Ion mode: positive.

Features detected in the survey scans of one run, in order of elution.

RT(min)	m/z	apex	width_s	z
1.87	137.084	2.1e1	3	-
1.87	525.221	1.1e1	5	-
1.88	241.161	5.1e1	5	-
1.88	119.049	3.5e1	5	-
1.88	269.567	2.7e1	3	-
1.88	381.083	2.6e1	6	-
1.88	711.166	1.3e1	6	-
1.88	299.577	1.0e1	3	-
1.88	277.031	9.8e0	5	-
1.88	120.081	7.6e0	6	-
1.89	409.078	4.1e1	5	-
1.89	275.018	3.1e1	4	-
1.89	152.061	2.8e1	5	-
1.89	143.115	1.1e1	4	-
1.89	131.036	8.1e0	4	-
1.91	260.164	3.6e1	5	-
1.91	189.125	2.5e1	5	-
1.91	142.054	2.1e1	5	-
1.91	145.017	1.2e1	4	-
1.92	113.967	2.4e1	5	-
1.92	102.093	7.1e0	3	-
1.93	169.016	3.1e1	4	-
1.94	104.106	1.2e1	5	-
1.94	462.263	2.0e1	3	1
1.94	116.068	8.2e0	5	-
1.96	133.108	4.4e1	4	-
1.96	128.954	2.1e1	12	-
1.96	306.042	8.1e0	3	-
1.97	130.970	2.4e1	6	-
1.97	121.066	2.2e1	3	-
1.97	166.079	9.8e0	7	-
1.99	219.138	3.7e1	2	-
2.01	649.217	1.3e1	4	-
2.02	233.149	4.3e1	4	-
2.03	116.069	3.1e1	4	-
2.04	116.073	3.2e1	6	-
2.04	258.151	3.0e1	5	-
2.04	516.244	2.8e1	3	-
2.04	186.077	1.1e1	3	-
2.05	474.224	2.6e1	5	-
2.05	288.213	2.1e1	4	-
2.05	193.126	1.2e1	4	-
2.07	158.966	3.5e1	3	-
2.10	158.961	4.8e1	3	-
2.10	322.093	1.2e1	7	-
2.11	241.160	2.8e1	4	-
2.11	153.020	2.1e1	4	-
2.11	184.060	3.2e1	3	-
2.11	128.958	2.8e1	6	-
2.12	141.961	3.6e1	14	-
2.13	171.028	4.7e1	3	-
2.13	374.114	2.9e1	3	-
2.14	111.022	1.2e1	6	-
2.14	385.037	1.1e1	5	-
2.14	423.116	7.1e0	5	-
2.16	203.145	2.3e1	3	-
2.16	115.971	7.8e0	5	-
2.16	139.972	7.1e0	3	-
2.17	114.058	9.1e0	7	-
2.18	127.039	6.1e0	5	-
2.19	104.109	6.6e0	5	-
2.21	568.145	4.1e1	4	-
2.21	152.062	1.1e1	6	-
2.22	150.058	1.4e1	3	-
2.22	112.960	7.1e0	4	-
2.23	375.194	6.1e0	4	-
2.25	347.203	1.2e1	5	-
2.25	178.105	7.1e0	3	-
2.26	306.043	2.3e1	4	-
2.26	177.103	2.2e1	5	-
2.26	151.095	1.9e1	4	-
2.27	182.084	1.3e1	4	-
2.27	351.112	4.7e1	3	-
2.30	158.004	1.2e1	5	-
2.31	113.966	3.8e1	33	-
2.31	253.121	1.9e1	3	-
2.31	141.060	1.1e1	5	-
2.32	286.147	3.1e1	5	-
2.32	325.091	6.1e0	3	-
2.33	130.968	3.2e1	14	-
2.33	112.961	9.1e0	6	-
2.34	139.037	2.0e1	4	-
2.34	112.015	7.1e0	3	-
2.35	141.961	4.7e1	15	-
2.35	115.968	1.0e1	5	-
2.35	203.056	8.7e0	4	-
2.36	314.190	2.2e1	3	-
2.36	114.976	8.1e0	4	-
2.36	275.107	7.1e0	6	-
2.37	298.107	8.1e0	3	-
2.38	117.940	6.1e0	4	-
2.38	141.959	3.5e1	19	-
2.38	271.078	2.5e1	4	-
2.38	162.027	1.0e1	5	-
2.38	361.205	7.1e0	5	-
2.38	115.963	7.1e0	5	-
2.39	166.086	1.7e1	6	-
2.39	143.968	7.1e0	4	-
2.40	535.147	2.2e1	3	-
2.40	171.031	9.1e0	5	-
2.40	340.175	8.2e0	4	-
2.41	120.083	1.1e1	3	-
2.42	179.051	3.3e1	3	-
2.42	215.139	2.0e1	5	-
2.43	121.086	2.4e1	4	-
2.43	130.050	7.1e0	4	-
2.44	169.051	3.1e1	5	-
2.44	201.123	7.1e0	7	-
2.45	130.970	3.1e1	9	-
2.45	128.954	2.8e1	9	-
2.45	187.058	1.5e1	4	-
2.46	172.002	6.1e0	4	-
2.47	417.237	2.3e1	3	-
2.47	215.145	1.7e1	6	-
2.47	111.018	1.3e1	5	-
2.47	573.078	8.1e0	4	-
2.47	343.214	8.1e0	5	-
2.48	443.164	2.2e1	4	-
2.48	102.020	1.0e1	4	-
2.49	116.076	2.5e1	4	-
2.49	334.034	7.1e0	2	-
2.50	286.178	4.5e1	3	-
2.50	219.972	3.8e1	4	-
2.50	116.072	2.8e1	4	-
2.51	279.107	2.7e1	3	-
2.52	307.089	1.0e1	2	-
2.53	111.982	6.9e0	4	-
2.55	103.056	4.1e1	3	-
2.55	550.161	1.1e1	3	-
2.56	171.036	1.3e1	3	-
2.56	389.194	1.1e1	3	-
2.59	186.957	1.5e1	6	-
2.60	745.377	3.8e1	7	-
2.60	185.132	1.2e1	4	-
2.60	130.967	3.6e1	8	-
2.60	338.107	3.5e1	3	-
2.60	215.142	1.1e1	5	-
2.61	295.137	3.0e1	3	-
2.63	228.135	1.4e1	4	-
2.64	261.044	4.3e1	3	-
2.64	371.005	3.1e1	5	-
2.64	139.032	1.4e1	5	-
2.65	155.035	4.6e1	4	-
2.66	165.057	3.7e1	3	-
2.66	186.961	1.9e1	7	-
2.66	613.255	1.7e1	3	-
2.66	274.176	1.7e1	2	-
2.66	132.103	1.6e1	3	-
2.66	307.085	9.1e0	6	-
2.66	111.980	8.1e0	5	-
2.67	141.965	3.2e1	6	-
2.67	123.047	1.6e1	5	-
2.69	446.228	1.2e1	4	-
2.70	159.961	6.4e0	5	-
2.71	242.106	3.6e1	2	-
2.71	114.973	1.1e1	5	-
2.73	116.070	1.1e1	6	-
2.73	112.018	1.1e1	6	-
2.74	516.234	2.4e1	4	-
2.74	171.030	2.0e1	4	-
2.75	286.180	1.7e1	4	-
2.76	246.152	3.6e1	3	-
2.76	158.079	2.2e1	3	-
2.76	112.959	8.1e0	3	-
2.77	331.003	5.2e1	2	-
2.77	157.137	1.1e1	3	-
2.77	130.004	8.1e0	4	-
2.77	140.081	7.1e0	4	-
2.78	242.152	2.7e1	3	-
2.79	243.138	3.0e1	3	-
2.80	130.970	3.4e1	17	-
2.80	143.959	7.1e0	7	-
2.80	120.083	7.1e0	9	-
2.81	111.021	2.4e1	7	-
2.81	177.054	1.1e1	3	-
2.82	128.954	3.1e1	20	-
2.83	114.977	1.2e1	3	-
2.86	189.128	2.8e1	5	-
2.86	158.003	1.0e1	3	-
2.86	199.064	1.0e1	4	-
2.86	103.037	7.1e0	2	-
2.88	202.953	6.7e0	4	-
2.88	128.956	2.6e1	8	-
2.88	816.421	1.8e1	3	-
2.89	235.151	3.4e1	3	-
2.89	360.210	2.4e1	4	-
2.90	363.168	2.9e1	3	-
2.90	124.043	1.1e1	4	-
2.90	462.244	7.1e0	4	-
2.91	179.131	1.8e1	4	-
2.92	113.968	4.4e1	13	-
2.92	186.964	2.6e1	12	-
2.93	229.155	2.6e1	4	-
2.93	343.220	1.1e1	3	-
2.94	127.041	7.1e0	2	-
2.95	145.937	1.3e1	5	-
2.96	332.223	3.5e1	2	-
2.96	229.163	2.5e1	4	-
2.96	359.226	2.1e1	4	-
2.96	137.062	6.1e0	5	-
2.98	158.005	1.5e1	3	-
2.98	205.048	1.1e1	4	-
2.98	116.071	1.0e1	5	-
2.98	114.973	8.6e0	4	-
2.99	141.960	3.4e1	6	-
2.99	128.954	2.9e1	9	-
2.99	113.965	4.1e1	12	-
2.99	111.021	2.0e1	11	-
3.00	112.021	9.3e0	6	-
3.01	169.975	6.1e0	3	-
3.02	186.959	2.5e1	6	-
3.04	102.015	8.2e0	5	-
3.09	158.009	1.6e1	13	-
3.09	392.142	1.2e1	3	-
3.10	389.214	1.2e1	5	-
3.10	446.256	7.1e0	5	-
3.11	280.131	2.3e1	3	-
3.11	199.178	7.1e0	5	-
3.13	116.072	1.2e1	5	-
3.13	111.984	9.1e0	6	-
3.14	110.019	7.1e0	4	-
3.15	701.161	4.8e1	3	-
3.15	886.220	3.2e1	4	-
3.15	288.192	1.8e1	4	-
3.15	376.178	1.0e1	3	-
3.16	115.970	1.1e1	4	-
3.16	102.016	7.1e0	7	-
3.17	128.954	4.3e1	13	-
3.17	112.959	1.1e1	4	-
3.19	146.064	4.6e1	3	-
3.19	209.095	2.3e1	4	-
3.19	321.157	1.1e1	3	-
3.20	192.067	1.8e1	4	-
3.21	420.153	4.5e1	4	-
3.21	443.032	2.0e1	3	-
3.22	353.094	4.9e1	2	-
3.22	141.964	3.5e1	19	-
3.22	411.095	1.5e1	3	-
3.22	127.040	9.1e0	4	-
3.23	743.210	2.6e1	6	-
3.23	599.172	2.4e1	5	-
3.24	166.092	1.4e1	4	-
3.25	186.962	1.9e1	2	-
3.26	113.965	3.3e1	11	-
3.26	530.268	1.3e1	5	-
3.26	159.964	8.0e0	5	-
3.26	167.070	9.9e0	3	-
3.27	641.142	1.2e1	5	-
3.28	114.969	9.2e0	4	-
3.28	475.238	6.1e0	5	-
3.29	392.579	6.1e0	3	-
3.30	360.221	1.8e1	4	-
3.32	464.181	1.3e1	5	-
3.32	110.021	1.0e1	13	-
3.33	757.218	5.4e1	5	-
3.34	727.204	1.7e1	3	-
3.35	209.158	4.4e1	4	-
3.35	731.169	2.5e1	4	1
3.36	154.988	6.2e0	4	-
3.37	186.961	2.5e1	5	-
3.37	145.093	1.8e1	5	-
3.37	662.121	1.0e1	2	-
3.37	111.992	8.1e0	5	-
3.38	114.093	2.1e1	3	-
3.41	113.967	4.1e1	23	-
3.41	147.047	2.0e1	4	-
3.42	111.022	2.6e1	27	-
3.42	141.962	3.6e1	11	-
3.42	465.125	1.9e1	4	-
3.42	177.056	1.5e1	4	-
3.43	449.166	3.6e1	4	-
3.43	115.968	1.1e1	7	-
3.44	460.290	8.1e0	2	-
3.45	116.074	7.1e0	3	-
3.48	114.972	1.1e1	10	-
3.48	430.273	6.9e0	6	-
3.49	612.174	5.3e1	3	-
3.49	583.160	2.1e1	4	-
3.50	278.197	9.1e0	4	-
3.52	175.154	1.4e1	2	-
3.52	116.070	7.1e0	3	-
3.54	342.180	5.1e1	4	-
3.54	233.988	2.6e1	3	-
3.54	379.076	2.3e1	4	-
3.54	348.196	1.1e1	4	-
3.54	602.789	1.0e1	2	-
3.55	457.117	5.1e1	5	-
3.56	377.186	1.7e1	3	-
3.56	280.139	1.6e1	4	-
3.59	295.133	3.2e1	4	-
3.59	619.108	2.5e1	4	-
3.59	1216.223	4.6e1	3	-
3.59	603.133	3.8e1	5	-
3.59	681.078	2.8e1	3	-
3.60	437.176	2.9e1	5	-
3.61	1018.352	8.1e0	4	-
3.62	433.138	6.4e0	5	-
3.63	130.007	6.1e0	12	-
3.64	154.997	1.1e1	5	-
3.64	128.954	3.7e1	21	-
3.64	100.509	8.1e0	3	-
3.64	419.155	8.1e0	3	-
3.65	727.218	5.0e1	2	-
3.65	565.167	2.4e1	3	-
3.66	186.962	2.5e1	5	-
3.66	451.122	1.1e1	4	-
3.66	112.017	1.0e1	5	-
3.66	102.096	7.1e0	4	-
3.67	444.214	5.1e1	4	-
3.67	191.146	4.7e1	3	-
3.67	130.969	3.8e1	48	-
3.68	111.987	1.1e1	3	-
3.68	156.969	7.1e0	5	-
3.69	611.153	2.0e1	5	-
3.69	359.236	1.3e1	4	-
3.70	655.187	4.9e1	3	1
3.70	139.988	6.5e0	3	-
3.71	113.968	4.4e1	13	-
3.72	366.132	1.6e1	2	-
3.73	141.962	2.9e1	18	-
3.73	100.512	7.1e0	4	-
3.74	747.819	1.9e1	3	-
3.75	667.838	3.2e1	4	-
3.75	115.966	9.1e0	3	-
3.76	452.171	5.2e1	3	-
3.76	110.019	9.0e0	11	-
3.77	683.088	2.0e1	4	-
3.77	666.083	1.0e1	6	-
3.79	607.607	4.8e1	5	-
3.79	581.533	2.5e1	4	-
3.79	675.077	1.9e1	5	-
3.80	1183.306	2.9e1	3	-
3.80	675.090	1.9e1	6	-
3.80	1194.309	1.3e1	3	-
3.81	607.109	2.0e1	3	-
3.82	338.551	3.3e1	3	-
3.82	207.067	2.8e1	5	-
3.83	629.142	1.8e1	5	-
3.84	635.081	5.0e1	6	-
3.84	609.112	4.3e1	3	2
3.84	608.622	4.3e1	5	-
3.84	603.143	4.1e1	6	1
3.84	130.968	2.7e1	7	-
3.84	473.247	2.2e1	2	-
3.84	757.218	9.3e0	5	-
3.84	340.040	7.1e0	4	-
3.85	158.966	5.2e1	5	-
3.85	988.331	3.0e1	3	-
3.85	410.182	2.3e1	2	-
3.86	600.114	2.9e1	4	-
3.86	1795.327	2.7e1	3	-
3.86	600.633	1.7e1	7	-
3.86	1199.231	5.2e1	3	-
3.88	341.138	3.6e1	4	-
3.88	111.020	1.8e1	2	-
3.88	186.959	1.5e1	8	-
3.88	593.147	1.3e1	4	-
3.90	463.191	3.8e1	3	-
3.90	177.057	3.4e1	3	-
3.90	757.204	3.0e1	2	-
3.90	1739.455	7.1e0	3	-
3.91	385.138	4.2e1	3	-
3.91	544.044	7.1e0	7	-
3.92	1276.235	5.3e1	4	-
3.92	1885.398	4.2e1	3	1
3.92	773.215	1.5e1	4	-
3.92	158.000	9.1e0	5	-
3.92	706.112	9.1e0	6	-
3.93	627.166	5.1e1	3	1
3.94	649.123	2.5e1	5	-
3.94	754.058	2.3e1	3	-
3.97	111.986	1.4e1	4	-
3.97	110.022	7.2e0	7	-
3.97	355.077	2.9e1	3	-
3.97	141.959	2.3e1	7	-
3.97	580.149	2.0e1	5	-
3.97	169.984	8.1e0	5	-
3.98	113.969	3.2e1	7	-
3.99	765.859	1.6e1	2	-
4.00	338.071	3.9e1	3	-
4.00	141.962	3.0e1	6	-
4.00	147.041	7.1e0	4	-
4.01	113.964	3.7e1	5	-
4.01	128.955	3.3e1	7	-
4.01	100.510	7.1e0	4	-
4.02	191.146	3.8e1	3	-
4.02	111.990	1.2e1	4	-
4.02	112.019	9.1e0	8	-
4.03	272.119	5.4e1	3	-
4.03	610.266	5.3e1	2	-
4.03	411.203	9.1e0	4	-
4.03	664.078	5.1e1	5	-
4.03	416.236	2.9e1	3	-
4.04	592.618	2.5e1	2	-
4.05	452.236	5.2e1	3	-
4.05	445.122	3.6e1	3	-
4.05	708.085	1.9e1	3	-
4.05	375.241	8.1e0	4	-
4.06	587.149	4.5e1	4	-
4.06	958.154	4.4e1	3	-
